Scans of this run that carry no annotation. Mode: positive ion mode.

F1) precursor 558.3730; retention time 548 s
tall (50-100%): 394.273
medium (10-50%): 395.283
short (0-10%): 551.467; 541.208; 395.268; 230.162; 212.143; 174.098; 174.090; 109.066

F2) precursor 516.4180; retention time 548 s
tall (50-100%): 352.321
medium (10-50%): 353.324
short (0-10%): 377.199; 353.341; 352.140; 345.179; 331.157; 317.178; 303.156; 100.111

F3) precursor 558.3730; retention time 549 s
tall (50-100%): 394.272
medium (10-50%): 395.283; 174.095
short (0-10%): 472.671; 406.293; 396.247; 384.287; 231.155; 230.156; 69.040

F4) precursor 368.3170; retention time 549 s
tall (50-100%): 226.258; 226.247
medium (10-50%): 340.240; 327.180; 286.253; 227.266; 175.130; 152.084; 144.101; 119.089

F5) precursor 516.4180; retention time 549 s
tall (50-100%): 352.322
medium (10-50%): 377.195; 353.326; 331.160; 317.173
short (0-10%): 476.274; 412.712; 381.230; 303.157; 271.133

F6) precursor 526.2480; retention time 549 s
tall (50-100%): 211.092; 210.088
medium (10-50%): 526.256; 312.153; 311.144; 309.136; 138.068; 123.043; 110.038
short (0-10%): 173.100

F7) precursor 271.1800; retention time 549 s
tall (50-100%): 123.114; 109.098; 95.086
medium (10-50%): 254.166; 242.101; 214.153; 201.128; 188.117; 185.121; 105.066

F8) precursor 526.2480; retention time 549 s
tall (50-100%): 211.091; 210.087
medium (10-50%): 312.151; 311.146; 310.137; 138.066; 123.043; 110.033
short (0-10%): 309.128; 239.125

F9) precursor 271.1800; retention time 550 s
tall (50-100%): 253.172; 200.140; 186.153; 129.079; 95.087
medium (10-50%): 243.121; 187.123; 172.120; 123.117; 109.099

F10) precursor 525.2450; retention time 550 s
tall (50-100%): 210.086
medium (10-50%): 311.148; 309.131; 110.034
short (0-10%): 425.216; 310.139; 238.118; 211.090; 138.066; 123.042

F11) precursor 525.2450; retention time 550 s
tall (50-100%): 210.086
medium (10-50%): 311.148; 309.132; 110.034
short (0-10%): 425.216; 238.119; 237.109; 211.090; 138.067; 123.041

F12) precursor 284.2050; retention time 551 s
tall (50-100%): 185.122
medium (10-50%): 268.130; 239.096; 239.084; 225.074; 212.147; 199.142; 199.133; 198.127; 186.125

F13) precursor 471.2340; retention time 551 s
tall (50-100%): 347.189; 319.195; 259.171
medium (10-50%): 471.234; 379.216; 351.210; 320.193; 301.183; 287.165; 231.180

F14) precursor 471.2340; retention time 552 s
tall (50-100%): 347.189; 291.198; 259.169
medium (10-50%): 471.233; 431.258; 379.213; 319.201; 319.187; 287.167; 236.143

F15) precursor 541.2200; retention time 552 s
tall (50-100%): 226.062
medium (10-50%): 386.195; 139.016; 126.015; 126.006
short (0-10%): 500.229; 491.821; 479.281; 309.158; 134.045

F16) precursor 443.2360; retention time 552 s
tall (50-100%): 319.189; 287.165
medium (10-50%): 347.187; 301.182; 291.189; 283.265; 259.172; 241.157; 189.099; 133.108

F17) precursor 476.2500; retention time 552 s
tall (50-100%): 433.232
medium (10-50%): 434.237; 415.223; 313.273
short (0-10%): 416.223; 314.278; 312.233; 195.004

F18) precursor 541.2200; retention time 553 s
tall (50-100%): 226.059
medium (10-50%): 541.222; 483.126; 427.716; 226.071; 173.043; 154.040; 139.017; 126.011; 126.003

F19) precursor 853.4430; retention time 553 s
tall (50-100%): 853.442
short (0-10%): 835.992; 832.465; 813.353; 808.463; 737.403; 689.372; 622.366; 609.403; 298.113

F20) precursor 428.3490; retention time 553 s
tall (50-100%): 309.280
medium (10-50%): 310.289; 310.275
short (0-10%): 367.330; 309.159; 306.253; 263.154; 189.093; 114.091; 93.069

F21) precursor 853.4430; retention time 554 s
tall (50-100%): 853.443
short (0-10%): 837.365; 836.341; 835.413; 834.462; 812.989; 689.387; 546.267; 420.252; 408.170

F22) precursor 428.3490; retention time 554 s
tall (50-100%): 309.289; 309.275
medium (10-50%): 428.354; 410.252; 310.290; 310.276; 187.072; 122.117; 113.120; 93.073

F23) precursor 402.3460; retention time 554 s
tall (50-100%): 238.253
medium (10-50%): 239.257; 156.175

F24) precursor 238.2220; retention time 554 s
tall (50-100%): 156.176
medium (10-50%): 224.066; 196.093; 178.077; 83.088; 79.064
short (0-10%): 223.075; 206.120; 179.100; 140.030

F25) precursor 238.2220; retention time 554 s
tall (50-100%): 156.174; 83.090
medium (10-50%): 238.219; 236.071; 222.128; 209.125; 157.182; 128.064; 123.107; 97.104

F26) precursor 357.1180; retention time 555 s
tall (50-100%): 317.189; 219.138; 205.131; 191.152; 191.140; 177.126; 93.076
medium (10-50%): 316.183; 265.182; 123.086

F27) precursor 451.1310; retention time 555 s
tall (50-100%): 369.144
medium (10-50%): 433.289; 410.194; 392.168; 360.150; 311.144; 238.123; 229.126; 210.082; 135.088

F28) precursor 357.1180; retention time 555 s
tall (50-100%): 219.138; 191.142
medium (10-50%): 322.230; 269.165; 266.125; 206.126; 201.132; 192.139; 191.846; 191.153

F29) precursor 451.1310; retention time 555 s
tall (50-100%): 410.198
medium (10-50%): 434.403; 411.205; 376.211; 291.196; 227.139; 217.088; 211.078; 193.098; 123.079

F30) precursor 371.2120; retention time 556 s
tall (50-100%): 237.151; 177.137; 135.124
medium (10-50%): 354.315; 290.284; 273.150; 220.135; 219.179; 174.083; 121.065

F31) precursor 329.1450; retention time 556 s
tall (50-100%): 251.144; 223.113; 195.123; 195.114
medium (10-50%): 252.148; 223.149; 218.117; 181.102
short (0-10%): 233.132; 194.115

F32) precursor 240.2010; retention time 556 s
tall (50-100%): 158.155
medium (10-50%): 102.093; 88.074
short (0-10%): 207.118; 198.060; 159.153; 129.072; 116.106; 88.081; 81.072

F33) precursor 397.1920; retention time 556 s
tall (50-100%): 357.147

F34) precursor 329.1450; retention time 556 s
tall (50-100%): 251.143; 195.116
medium (10-50%): 269.154; 252.157; 223.152; 223.111; 218.121; 209.106; 195.130; 193.104

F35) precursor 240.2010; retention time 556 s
tall (50-100%): 158.154
medium (10-50%): 102.092; 88.076
short (0-10%): 200.209; 159.157; 116.108; 74.061

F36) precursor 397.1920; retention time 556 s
tall (50-100%): 357.147

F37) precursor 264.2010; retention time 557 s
tall (50-100%): 235.135
medium (10-50%): 249.159; 249.147; 248.135; 235.145; 223.140; 222.130; 220.117; 208.115; 136.129

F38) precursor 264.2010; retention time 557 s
tall (50-100%): 235.136
medium (10-50%): 249.149; 236.144; 222.127; 221.117; 149.131; 147.124; 135.114; 135.083; 107.087

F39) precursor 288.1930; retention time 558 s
tall (50-100%): 261.087; 211.114; 183.112; 147.082; 109.110
medium (10-50%): 288.197; 271.209; 175.147; 110.083; 107.080

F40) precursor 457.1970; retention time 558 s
tall (50-100%): 376.181
medium (10-50%): 335.152
short (0-10%): 401.200; 394.202; 241.125; 101.064

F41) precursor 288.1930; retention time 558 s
tall (50-100%): 258.222; 215.167; 173.093; 147.084
medium (10-50%): 274.164; 173.075; 160.107; 135.124; 91.051; 83.089

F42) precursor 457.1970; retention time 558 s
tall (50-100%): 376.180
medium (10-50%): 335.155
short (0-10%): 415.243; 412.207; 394.190; 357.154; 336.155; 321.764; 249.203; 121.104

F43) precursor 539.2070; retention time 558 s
tall (50-100%): 522.447; 453.239; 409.212; 327.237; 253.106; 235.175; 228.164; 208.173
medium (10-50%): 276.173; 261.119

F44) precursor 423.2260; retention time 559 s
tall (50-100%): 394.221; 394.206; 216.113
medium (10-50%): 395.209; 367.202; 367.183; 365.172; 341.191; 338.148; 216.121

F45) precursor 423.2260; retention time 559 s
tall (50-100%): 394.211; 367.187
medium (10-50%): 395.226; 341.174; 337.178; 260.246; 216.113
short (0-10%): 312.133; 299.172; 215.102

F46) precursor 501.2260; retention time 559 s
tall (50-100%): 210.087
medium (10-50%): 419.123; 315.159; 226.147; 209.089; 209.080; 178.129; 177.135; 167.116; 110.033

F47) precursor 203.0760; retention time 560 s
tall (50-100%): 174.069; 161.095; 146.074; 145.065; 121.065; 105.072
medium (10-50%): 169.064; 159.084; 147.079; 142.076

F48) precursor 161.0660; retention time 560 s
tall (50-100%): 146.072; 145.070; 131.050; 105.070
medium (10-50%): 145.063; 128.062; 121.070; 121.063; 117.071; 103.055

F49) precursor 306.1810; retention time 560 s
tall (50-100%): 291.186
medium (10-50%): 292.193; 290.116; 290.106; 275.092; 263.155; 235.136; 235.122; 158.098; 144.085

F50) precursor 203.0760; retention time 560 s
tall (50-100%): 161.098; 146.072; 145.067; 142.079; 121.067; 105.072
medium (10-50%): 185.099; 174.070; 141.072; 131.051

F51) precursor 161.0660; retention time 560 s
tall (50-100%): 146.077; 145.066; 121.066; 105.070
medium (10-50%): 146.069; 131.055; 131.048; 128.064; 117.072; 115.059

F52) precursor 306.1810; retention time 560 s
tall (50-100%): 291.183; 290.112
medium (10-50%): 291.197; 275.093; 236.128; 235.124; 219.092; 160.120; 118.066
short (0-10%): 220.132

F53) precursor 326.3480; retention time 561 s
tall (50-100%): 186.223
short (0-10%): 187.238; 187.224; 184.210

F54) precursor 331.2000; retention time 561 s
tall (50-100%): 95.049; 67.055
medium (10-50%): 303.136; 285.236; 260.206; 236.120; 147.122; 145.030; 85.010; 65.040

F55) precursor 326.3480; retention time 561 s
tall (50-100%): 186.222
short (0-10%): 187.225; 184.206

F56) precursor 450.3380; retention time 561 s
tall (50-100%): 286.254
medium (10-50%): 287.255
short (0-10%): 410.198; 206.193; 194.192

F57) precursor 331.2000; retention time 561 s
tall (50-100%): 291.170; 225.173; 168.092; 163.115; 159.087; 148.123; 145.029; 119.091; 86.013; 85.009

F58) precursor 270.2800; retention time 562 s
tall (50-100%): 252.175; 185.126; 109.102; 95.087; 85.100; 81.070
medium (10-50%): 200.103; 185.114; 171.113; 137.132

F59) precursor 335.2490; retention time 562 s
tall (50-100%): 295.213; 295.197; 263.068; 250.141; 89.059; 85.106
medium (10-50%): 317.168; 145.110; 133.083; 129.070

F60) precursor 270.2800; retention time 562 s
tall (50-100%): 185.120; 171.102; 109.106; 95.091
medium (10-50%): 252.178; 241.189; 200.101; 186.088; 109.097; 85.103

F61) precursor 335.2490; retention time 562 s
tall (50-100%): 293.188; 133.087; 89.062
medium (10-50%): 321.067; 263.171; 235.171; 175.115; 167.111; 137.137; 86.103

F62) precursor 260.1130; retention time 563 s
tall (50-100%): 245.120
medium (10-50%): 246.123
short (0-10%): 246.103; 245.099; 244.120; 231.116; 218.112; 214.132; 202.128; 105.072

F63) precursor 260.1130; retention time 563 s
tall (50-100%): 245.120
medium (10-50%): 246.125; 245.130; 244.111
short (0-10%): 231.103; 204.142; 160.069; 69.070

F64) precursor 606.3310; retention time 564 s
tall (50-100%): 451.236; 419.207
medium (10-50%): 452.240; 433.225; 423.235; 420.223; 392.217; 391.219; 391.206; 359.186

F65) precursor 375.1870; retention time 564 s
tall (50-100%): 334.251; 263.098
medium (10-50%): 319.195; 313.207; 307.271; 247.136; 212.117; 155.011; 141.021; 93.057

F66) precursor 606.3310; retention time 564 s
tall (50-100%): 451.234; 419.213
medium (10-50%): 484.261; 483.255; 465.254; 433.226; 423.240; 420.204; 392.214; 391.214

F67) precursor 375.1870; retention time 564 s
tall (50-100%): 335.149; 215.091; 209.178; 199.115; 185.145; 105.037
medium (10-50%): 331.291; 289.146; 227.118; 196.115

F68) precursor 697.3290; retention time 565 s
tall (50-100%): 210.087
medium (10-50%): 411.204; 409.182; 310.138
short (0-10%): 565.433; 446.320; 410.192; 396.966; 311.147; 123.039

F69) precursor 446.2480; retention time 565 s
tall (50-100%): 277.180; 231.138
medium (10-50%): 309.206; 305.176; 291.161; 263.167; 263.157; 232.141; 203.143
short (0-10%): 232.152

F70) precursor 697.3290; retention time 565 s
tall (50-100%): 210.086
medium (10-50%): 411.205; 411.188; 409.184
short (0-10%): 597.300; 412.207; 410.186; 310.134; 309.133; 211.089

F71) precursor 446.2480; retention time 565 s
tall (50-100%): 305.178; 277.182; 231.138
medium (10-50%): 337.205; 309.205; 291.166; 291.155; 263.171; 259.132; 203.146

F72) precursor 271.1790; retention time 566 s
tall (50-100%): 202.132; 190.122; 123.118; 109.103; 95.085; 81.072
medium (10-50%): 185.116; 160.074; 131.091; 95.091

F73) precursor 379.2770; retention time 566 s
tall (50-100%): 89.059
medium (10-50%): 339.181; 259.181; 227.103; 199.132; 198.070; 167.089; 135.114; 133.088; 105.032

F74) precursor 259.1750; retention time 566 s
tall (50-100%): 245.128; 245.115; 244.128; 161.099; 157.104; 143.086; 119.091; 91.064; 83.087
medium (10-50%): 182.076

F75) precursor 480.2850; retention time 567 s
tall (50-100%): 339.290
medium (10-50%): 340.297; 308.298
short (0-10%): 480.287; 440.397; 439.317; 339.315; 268.303; 265.257; 95.085

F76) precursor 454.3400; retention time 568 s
tall (50-100%): 290.248; 184.207
medium (10-50%): 138.064
short (0-10%): 291.256; 291.242; 240.133; 239.126; 185.210; 139.067; 107.048

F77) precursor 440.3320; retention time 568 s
tall (50-100%): 358.151; 133.088; 89.060
medium (10-50%): 359.149; 357.148; 283.177; 239.148; 195.125; 177.113; 128.071

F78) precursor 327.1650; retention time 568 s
tall (50-100%): 271.136; 269.121
medium (10-50%): 298.161; 283.135; 243.138; 241.086; 225.126; 174.107; 151.075; 149.061

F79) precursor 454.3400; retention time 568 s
tall (50-100%): 290.250; 184.206; 138.066
medium (10-50%): 239.115; 139.074; 139.068
short (0-10%): 357.157; 347.212; 240.141; 238.120

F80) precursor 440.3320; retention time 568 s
tall (50-100%): 358.154; 133.087; 89.066
medium (10-50%): 359.158; 357.156; 357.138; 283.177; 177.114; 133.099; 89.058

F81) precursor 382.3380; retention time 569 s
tall (50-100%): 240.270
medium (10-50%): 322.349; 241.275
short (0-10%): 323.368; 323.347; 300.290; 217.127

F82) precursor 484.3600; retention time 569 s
tall (50-100%): 133.087; 89.060
medium (10-50%): 327.206; 177.113; 89.066
short (0-10%): 283.188; 221.138; 134.092; 85.108; 85.101

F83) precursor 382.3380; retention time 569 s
tall (50-100%): 240.269
medium (10-50%): 382.341; 322.354; 241.274
short (0-10%): 323.351; 300.301; 300.287; 217.125; 199.126; 171.113

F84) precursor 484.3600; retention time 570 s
tall (50-100%): 133.087; 89.061
medium (10-50%): 327.200; 177.112
short (0-10%): 283.169; 221.135; 177.121; 141.169; 134.091; 71.087

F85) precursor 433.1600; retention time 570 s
tall (50-100%): 352.137; 351.130
medium (10-50%): 389.302; 373.247; 351.151; 303.125; 222.145; 219.089; 163.077; 145.024

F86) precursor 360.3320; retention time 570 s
tall (50-100%): 119.086
medium (10-50%): 240.271
short (0-10%): 242.287; 120.094; 120.088; 117.070; 91.054

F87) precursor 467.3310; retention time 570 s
tall (50-100%): 133.088
medium (10-50%): 467.328; 303.288; 218.137; 179.108; 177.110; 163.053; 89.062; 89.056; 57.073

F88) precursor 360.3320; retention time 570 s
tall (50-100%): 119.086
medium (10-50%): 240.268
short (0-10%): 242.285; 120.090; 117.073; 91.055

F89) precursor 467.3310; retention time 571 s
tall (50-100%): 133.091; 89.059
medium (10-50%): 427.230; 358.150; 235.144; 210.131; 177.118; 161.142; 133.081; 57.072

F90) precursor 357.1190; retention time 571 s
tall (50-100%): 322.200; 317.195
medium (10-50%): 316.287; 276.272; 239.101; 233.155; 225.133; 191.079; 151.079; 81.075

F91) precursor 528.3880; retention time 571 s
tall (50-100%): 133.086; 89.061
medium (10-50%): 177.113
short (0-10%): 372.226; 371.229; 221.146; 177.123; 141.171; 117.092; 85.106

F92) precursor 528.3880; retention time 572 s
tall (50-100%): 133.086; 89.061
medium (10-50%): 371.235; 177.120; 177.109
short (0-10%): 371.222; 327.196; 265.167; 141.164; 134.094

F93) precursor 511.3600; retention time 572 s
tall (50-100%): 133.086
medium (10-50%): 511.364; 471.358; 452.242; 381.200; 348.276; 124.993; 89.067; 89.061; 89.056

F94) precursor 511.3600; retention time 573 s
tall (50-100%): 133.086; 89.060
medium (10-50%): 511.363; 421.108; 339.184; 290.160; 278.143; 177.112; 133.095; 85.106

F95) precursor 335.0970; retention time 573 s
tall (50-100%): 295.212; 295.111; 280.093; 257.141; 137.136; 135.094; 107.084
medium (10-50%): 275.145; 91.053; 91.049

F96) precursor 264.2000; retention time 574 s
tall (50-100%): 221.122
medium (10-50%): 249.152; 236.141; 235.139; 234.143; 234.126; 222.128; 220.113; 214.073; 95.089

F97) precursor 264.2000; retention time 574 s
tall (50-100%): 235.138; 221.121
medium (10-50%): 249.152; 236.142; 234.133; 234.122; 222.125; 220.114; 194.155
short (0-10%): 208.112

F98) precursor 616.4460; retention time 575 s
tall (50-100%): 133.087
medium (10-50%): 599.438; 459.279; 221.141; 177.113; 141.165; 89.060
short (0-10%): 265.162; 134.091; 85.102

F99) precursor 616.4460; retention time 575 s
tall (50-100%): 133.087
medium (10-50%): 459.281; 177.112; 141.165; 89.060
short (0-10%): 599.454; 273.243; 265.165; 177.122; 117.095

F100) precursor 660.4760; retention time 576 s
tall (50-100%): 133.086
medium (10-50%): 644.468; 643.463; 503.309; 265.165; 221.138; 177.120; 177.111; 133.094; 89.061

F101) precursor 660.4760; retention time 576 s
tall (50-100%): 133.086; 89.060
medium (10-50%): 643.470; 503.305; 221.140; 177.113; 141.163
short (0-10%): 644.450; 265.166; 175.098

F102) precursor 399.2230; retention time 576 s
tall (50-100%): 199.076; 101.101; 101.095; 98.989; 83.087
medium (10-50%): 147.082; 143.014; 143.008; 125.002; 98.983

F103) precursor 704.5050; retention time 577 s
tall (50-100%): 177.113; 133.086
medium (10-50%): 688.495; 687.492; 427.204; 273.248; 265.168; 221.140; 141.166; 89.062

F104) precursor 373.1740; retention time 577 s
tall (50-100%): 281.157; 277.126; 263.153; 253.161; 249.129
medium (10-50%): 282.163; 263.139; 235.151; 221.134; 207.122

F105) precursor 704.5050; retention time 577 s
tall (50-100%): 133.086
medium (10-50%): 704.512; 687.492; 547.335; 273.242; 221.138; 177.112; 141.163; 89.063; 89.057

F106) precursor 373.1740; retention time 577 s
tall (50-100%): 281.154; 277.123; 249.127; 235.151; 221.134
medium (10-50%): 282.159; 253.158; 250.133; 207.119; 193.103

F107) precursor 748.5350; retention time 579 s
tall (50-100%): 748.542; 133.087
medium (10-50%): 732.514; 731.509; 591.367; 265.163; 177.117; 177.110; 141.168; 89.061

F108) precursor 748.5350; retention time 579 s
tall (50-100%): 748.542; 133.087
medium (10-50%): 732.521; 731.539; 731.506; 592.370; 221.143; 177.114; 141.164; 89.060

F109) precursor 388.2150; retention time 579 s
tall (50-100%): 261.058; 226.255; 217.000
medium (10-50%): 370.235; 313.289; 306.297; 261.044; 217.048; 179.095; 89.062

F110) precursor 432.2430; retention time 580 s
tall (50-100%): 311.294
medium (10-50%): 372.178; 312.316; 312.302; 311.305; 279.106
short (0-10%): 405.185; 393.172; 391.197; 215.122

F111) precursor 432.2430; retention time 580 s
tall (50-100%): 311.295
medium (10-50%): 415.206; 327.814; 325.930; 312.301; 311.316; 177.099; 102.070; 102.065; 73.034

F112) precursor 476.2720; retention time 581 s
tall (50-100%): 410.247

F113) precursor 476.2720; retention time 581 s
tall (50-100%): 476.295

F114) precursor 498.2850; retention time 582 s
tall (50-100%): 498.308

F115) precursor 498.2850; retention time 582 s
tall (50-100%): 498.308

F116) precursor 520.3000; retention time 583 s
tall (50-100%): 520.322

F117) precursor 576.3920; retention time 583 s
tall (50-100%): 277.216; 133.087
medium (10-50%): 559.401; 559.380; 447.267; 277.230; 233.191; 177.113; 121.067; 89.060

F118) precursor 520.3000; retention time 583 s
tall (50-100%): 520.321

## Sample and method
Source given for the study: cover crops
Preparation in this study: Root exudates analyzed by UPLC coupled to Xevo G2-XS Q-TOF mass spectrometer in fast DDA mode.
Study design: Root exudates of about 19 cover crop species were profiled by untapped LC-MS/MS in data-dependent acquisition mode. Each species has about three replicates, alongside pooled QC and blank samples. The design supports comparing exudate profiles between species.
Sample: material: root exudate
Dataset: CoverCrop RootExudates LCMS/MS DDA
